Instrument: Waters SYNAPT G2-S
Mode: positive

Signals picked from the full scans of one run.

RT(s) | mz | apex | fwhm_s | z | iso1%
325 | 371.101 | 4.5e2 | 82 | - | -
325 | 750.517 | 3.5e2 | 32 | - | -
325 | 281.185 | 3.3e2 | 42 | - | -
328 | 277.105 | 1.3e3 | 77 | - | -
328 | 613.186 | 8.5e2 | 36 | - | -
328 | 339.292 | 7.3e2 | 25 | - | -
328 | 241.235 | 7.1e2 | 185 | - | -
328 | 310.219 | 5.3e2 | 82 | - | -
328 | 174.090 | 4.9e2 | 70 | - | -
328 | 697.219 | 4.6e2 | 24 | - | -
328 | 234.187 | 3.3e2 | 25 | - | -
333 | 781.144 | 1.5e3 | 37 | - | -
333 | 705.130 | 1.3e3 | 86 | 1 | 39
333 | 226.144 | 1.3e3 | 77 | - | -
333 | 710.204 | 7.8e2 | 102 | - | -
333 | 723.510 | 7.1e2 | 49 | - | -
333 | 103.076 | 5.6e2 | 37 | - | -
333 | 252.169 | 4.9e2 | 20 | - | -
333 | 823.753 | 4.1e2 | 36 | - | -
337 | 604.299 | 1.3e3 | 45 | - | -
337 | 453.206 | 8.3e2 | 61 | - | -
337 | 351.099 | 6.1e2 | 90 | - | -
337 | 761.582 | 4.9e2 | 57 | - | -
337 | 439.193 | 4.7e2 | 20 | - | -
337 | 585.331 | 4.4e2 | 29 | - | -
337 | 199.149 | 3.6e2 | 42 | - | -
337 | 236.165 | 3.3e2 | 20 | - | -
337 | 820.737 | 3.2e2 | 21 | - | -
337 | 102.092 | 3.1e2 | 29 | - | -
337 | 835.752 | 3.1e2 | 37 | - | -
341 | 322.211 | 9.0e2 | 111 | - | -
341 | 699.372 | 6.5e2 | 17 | - | -
341 | 210.157 | 6.1e2 | 160 | - | -
341 | 328.208 | 6.0e2 | 37 | - | -
341 | 225.160 | 5.5e2 | 119 | - | -
341 | 325.210 | 4.8e2 | 62 | - | -
341 | 191.056 | 4.8e2 | 25 | - | -
341 | 213.165 | 4.7e2 | 29 | - | -
341 | 149.096 | 4.4e2 | 21 | - | -
341 | 197.132 | 3.6e2 | 37 | - | -
341 | 357.243 | 3.4e2 | 32 | - | -
345 | 439.338 | 1.0e3 | 20 | - | -
345 | 187.097 | 8.4e2 | 29 | - | -
345 | 752.232 | 7.9e2 | 89 | - | -
345 | 551.626 | 6.9e2 | 32 | - | -
345 | 480.272 | 6.4e2 | 37 | - | -
345 | 280.096 | 5.4e2 | 143 | - | -
345 | 457.269 | 5.4e2 | 45 | - | -
345 | 622.312 | 5.2e2 | 33 | - | -
345 | 563.296 | 4.8e2 | 20 | - | -
345 | 275.109 | 4.6e2 | 40 | - | -
350 | 321.130 | 1.5e3 | 72 | - | -
350 | 725.225 | 1.5e3 | 54 | - | -
350 | 409.182 | 1.2e3 | 99 | - | -
350 | 582.305 | 9.1e2 | 50 | - | -
350 | 125.071 | 7.1e2 | 86 | - | -
350 | 159.117 | 6.8e2 | 24 | - | -
350 | 677.242 | 6.8e2 | 57 | - | -
350 | 640.287 | 6.1e2 | 37 | - | -
350 | 195.122 | 5.8e2 | 123 | - | -
350 | 689.195 | 5.3e2 | 94 | - | -
350 | 497.234 | 5.0e2 | 52 | - | -
350 | 142.036 | 5.0e2 | 147 | - | -
350 | 315.175 | 4.3e2 | 45 | - | -
350 | 783.146 | 4.1e2 | 62 | - | -
350 | 561.372 | 3.9e2 | 32 | - | -
353 | 429.239 | 1.0e3 | 40 | - | -
353 | 391.283 | 1.0e3 | 37 | - | -
353 | 577.369 | 6.6e2 | 20 | - | -
353 | 701.402 | 6.0e2 | 33 | - | -
353 | 319.242 | 5.9e2 | 32 | - | -
353 | 157.100 | 5.5e2 | 20 | - | -
353 | 354.283 | 5.2e2 | 97 | - | -
353 | 415.253 | 4.7e2 | 93 | - | -
353 | 167.154 | 3.9e2 | 69 | - | -
353 | 611.353 | 3.7e2 | 32 | - | -
357 | 227.182 | 8.0e2 | 98 | - | -
357 | 280.191 | 6.9e2 | 134 | - | -
357 | 289.141 | 6.6e2 | 77 | - | -
357 | 347.181 | 6.5e2 | 65 | - | -
357 | 152.108 | 5.7e2 | 74 | - | -
357 | 627.535 | 5.6e2 | 24 | - | -
357 | 139.915 | 4.9e2 | 29 | - | -
357 | 541.260 | 4.8e2 | 72 | - | -
357 | 764.518 | 4.1e2 | 49 | - | -
357 | 366.159 | 3.8e2 | 49 | - | -
357 | 539.157 | 2.4e2 | 32 | - | -
362 | 726.227 | 1.2e3 | 57 | - | -
362 | 116.071 | 8.4e2 | 65 | - | -
362 | 727.221 | 8.2e2 | 37 | - | -
362 | 453.211 | 6.5e2 | 36 | - | -
362 | 250.191 | 6.0e2 | 69 | - | -
362 | 170.129 | 5.6e2 | 52 | - | -
362 | 796.734 | 4.3e2 | 62 | - | -
362 | 105.955 | 3.9e2 | 20 | - | -
362 | 144.983 | 3.7e2 | 37 | - | -
362 | 291.141 | 3.5e2 | 40 | - | -
365 | 725.230 | 1.5e3 | 29 | - | -
365 | 584.235 | 1.5e3 | 24 | - | -
365 | 681.234 | 1.4e3 | 32 | - | -
